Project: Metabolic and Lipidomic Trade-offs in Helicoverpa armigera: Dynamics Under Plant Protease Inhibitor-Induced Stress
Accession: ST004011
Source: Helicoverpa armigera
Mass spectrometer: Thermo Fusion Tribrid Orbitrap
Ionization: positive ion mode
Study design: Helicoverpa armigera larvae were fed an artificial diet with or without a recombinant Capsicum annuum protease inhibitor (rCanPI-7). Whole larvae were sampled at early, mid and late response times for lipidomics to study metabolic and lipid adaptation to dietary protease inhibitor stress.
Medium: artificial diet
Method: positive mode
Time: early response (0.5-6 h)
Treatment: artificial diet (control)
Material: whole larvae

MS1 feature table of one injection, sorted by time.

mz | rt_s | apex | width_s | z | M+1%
887.7109 | 853 | 6.8e5 | 5 | - | -
666.6400 | 853 | 5.4e5 | 9 | 1 | 44
809.6647 | 853 | 2.8e5 | 7 | - | -
724.6825 | 853 | 2.1e5 | 7 | - | -
312.1653 | 853 | 1.1e5 | 80 | - | -
930.8131 | 855 | 9.3e5 | 20 | 1 | 63
1056.2963 | 855 | 5.6e5 | 7 | 1 | 45
1054.2973 | 855 | 4.9e5 | 11 | 1 | 106
913.7261 | 855 | 2.7e5 | 7 | - | -
949.7857 | 855 | 2.3e5 | 9 | - | -
830.6646 | 855 | 2.1e5 | 9 | - | -
939.7384 | 855 | 1.7e5 | 20 | 1 | 77
801.6860 | 855 | 1.6e5 | 18 | - | -
971.8450 | 855 | 1.5e5 | 9 | 1 | 97
991.8749 | 855 | 8.5e4 | 16 | - | -
821.7336 | 856 | 6.6e5 | 14 | - | -
920.7707 | 856 | 4.3e5 | 5 | - | -
845.7039 | 856 | 1.9e5 | 9 | - | -
970.8433 | 860 | 5.4e5 | 19 | - | -
937.7988 | 862 | 5.7e5 | 10 | - | -
1034.8509 | 862 | 4.6e5 | 14 | - | -
217.6875 | 862 | 2.7e5 | 14 | - | -
224.4451 | 863 | 7.2e5 | 12 | - | -
958.7859 | 863 | 6.6e5 | 12 | 1 | 81
319.2842 | 863 | 4.1e5 | 16 | - | -
1000.8185 | 863 | 2.9e5 | 12 | - | -
896.6748 | 865 | 9.0e5 | 12 | - | -
917.7010 | 865 | 7.3e5 | 12 | 1 | 54
880.7970 | 865 | 6.7e5 | 10 | 1 | 59
932.8271 | 865 | 6.7e5 | 16 | - | -
284.3310 | 865 | 2.9e5 | 14 | - | -
970.7176 | 867 | 7.5e5 | 14 | - | -
754.6926 | 867 | 4.4e5 | 12 | - | -
1130.3158 | 869 | 6.5e5 | 7 | 1 | 55
1129.3171 | 869 | 5.6e5 | 9 | - | -
463.1462 | 869 | 5.0e5 | 170 | - | -
933.8311 | 870 | 4.9e5 | 17 | - | -
464.1431 | 874 | 3.9e5 | 12 | - | -
855.7457 | 876 | 1.0e6 | 10 | - | -
1036.8663 | 876 | 6.6e5 | 14 | - | -
880.4642 | 876 | 6.1e5 | 12 | - | -
906.8285 | 876 | 4.8e5 | 12 | - | -
865.1776 | 876 | 4.4e5 | 12 | - | -
224.6983 | 877 | 1.0e6 | 15 | - | -
218.4416 | 877 | 8.7e5 | 15 | - | -
224.9488 | 877 | 6.7e5 | 14 | - | -
960.8011 | 877 | 6.2e5 | 12 | - | -
218.4449 | 877 | 6.1e5 | 15 | - | -
1010.8492 | 877 | 5.7e5 | 15 | - | -
890.8513 | 877 | 5.0e5 | 12 | - | -
218.1944 | 881 | 1.0e6 | 15 | - | -
600.5069 | 881 | 8.6e5 | 14 | - | -
934.8422 | 881 | 4.3e5 | 9 | - | -
972.8595 | 882 | 8.4e5 | 14 | - | -
782.7236 | 882 | 6.1e5 | 9 | - | -
865.7260 | 884 | 8.5e5 | 7 | - | -
949.8631 | 889 | 5.2e5 | 17 | - | -
883.5210 | 891 | 8.1e5 | 14 | - | -
868.1569 | 891 | 7.3e5 | 14 | - | -
202.0775 | 891 | 6.1e5 | 20 | - | -
936.8020 | 891 | 5.5e5 | 14 | - | -
857.7596 | 891 | 5.1e5 | 14 | - | -
225.1985 | 893 | 9.4e5 | 17 | 2 | 24
874.7011 | 894 | 9.9e5 | 9 | 1 | 68
901.7201 | 894 | 3.2e5 | 10 | - | -
948.8605 | 896 | 1.0e6 | 10 | - | -
900.7348 | 896 | 9.2e5 | 29 | 1 | 76
225.4492 | 896 | 6.0e5 | 14 | - | -
212.1938 | 896 | 2.1e5 | 10 | - | -
974.8758 | 898 | 1.0e6 | 10 | 1 | 66
225.2020 | 898 | 7.2e5 | 15 | - | -
874.8794 | 898 | 5.0e5 | 8 | - | -
1012.8664 | 898 | 4.4e5 | 17 | - | -
724.7076 | 898 | 3.7e5 | 8 | - | -
219.1965 | 898 | 3.1e5 | 12 | - | -
952.8321 | 898 | 2.9e5 | 15 | - | -
941.8340 | 898 | 2.7e5 | 20 | - | -
212.1914 | 898 | 2.2e5 | 15 | - | -
854.7277 | 900 | 7.3e5 | 8 | - | -
978.8319 | 900 | 4.0e5 | 10 | - | -
1000.8912 | 901 | 1.0e6 | 7 | 1 | 53
867.7425 | 901 | 3.3e5 | 15 | - | -
876.7136 | 905 | 5.5e5 | 14 | - | -
219.1986 | 906 | 8.5e5 | 20 | - | -
219.2020 | 906 | 5.9e5 | 17 | - | -
902.8839 | 906 | 5.0e5 | 14 | - | -
897.7315 | 906 | 1.5e5 | 15 | - | -
219.4527 | 908 | 3.3e5 | 15 | - | -
225.9533 | 908 | 3.3e5 | 17 | - | -
225.9566 | 908 | 2.3e5 | 14 | - | -
876.8796 | 910 | 6.1e5 | 12 | - | -
225.7023 | 910 | 5.7e5 | 15 | - | -
219.4492 | 910 | 5.0e5 | 17 | - | -
225.7059 | 910 | 3.4e5 | 15 | - | -
212.6951 | 910 | 1.9e5 | 15 | - | -
876.7216 | 911 | 5.4e5 | 17 | - | -
907.8295 | 911 | 4.5e5 | 14 | - | -
876.8949 | 911 | 4.2e5 | 15 | - | -
869.1540 | 911 | 2.6e5 | 22 | - | -
884.5484 | 911 | 2.2e5 | 22 | - | -
